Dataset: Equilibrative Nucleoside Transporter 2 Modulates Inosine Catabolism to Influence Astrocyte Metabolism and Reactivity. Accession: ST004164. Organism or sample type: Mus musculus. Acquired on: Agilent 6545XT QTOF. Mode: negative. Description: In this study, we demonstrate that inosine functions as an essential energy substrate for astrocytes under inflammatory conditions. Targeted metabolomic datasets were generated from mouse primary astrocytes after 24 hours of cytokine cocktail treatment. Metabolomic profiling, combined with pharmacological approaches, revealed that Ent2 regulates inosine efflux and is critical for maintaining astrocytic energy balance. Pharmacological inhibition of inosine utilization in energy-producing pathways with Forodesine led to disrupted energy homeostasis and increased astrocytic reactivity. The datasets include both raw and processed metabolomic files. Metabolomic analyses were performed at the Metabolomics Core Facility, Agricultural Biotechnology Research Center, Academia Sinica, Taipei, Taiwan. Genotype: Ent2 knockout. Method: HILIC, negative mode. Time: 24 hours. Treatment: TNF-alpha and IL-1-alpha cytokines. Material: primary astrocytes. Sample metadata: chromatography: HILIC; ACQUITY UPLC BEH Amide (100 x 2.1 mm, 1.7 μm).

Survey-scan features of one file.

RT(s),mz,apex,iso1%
226,763.0,7.4e3,-
226,778.9,5.8e3,-
226,503.0,1.6e3,-
226,403.0,5.8e4,5
226,485.0,3.7e4,6
226,665.0,1.9e4,9
226,747.0,1.4e4,11
226,927.0,2.0e3,25
226,1009.0,1.2e3,-
226,99.0,4.8e2,-
226,868.9,4.5e2,-
226,950.9,4.1e2,-
227,141.0,8.0e5,3
227,223.0,8.4e4,3
227,567.0,3.2e4,9
227,829.0,6.4e3,13
227,911.0,2.7e3,-
227,993.0,1.7e3,23
227,852.9,7.1e2,-
227,913.0,4.2e2,-
227,305.0,1.9e5,4
227,649.0,3.9e4,9
227,731.0,3.0e4,10
227,813.0,1.3e4,12
227,1075.0,8.1e2,-
227,1157.0,4.5e2,-
228,387.0,2.5e5,5
228,895.0,4.4e3,23
228,977.0,2.8e3,25
228,1059.0,1.2e3,-
228,1043.0,8.2e2,-
228,1141.0,5.8e2,-
228,1018.0,5.0e2,-
228,1067.0,4.2e2,-
228,1223.0,4.2e2,-
228,1239.0,4.1e2,-
228,469.0,1.3e5,6
228,551.0,7.6e4,8
228,633.0,6.6e4,8
228,715.0,4.3e4,10
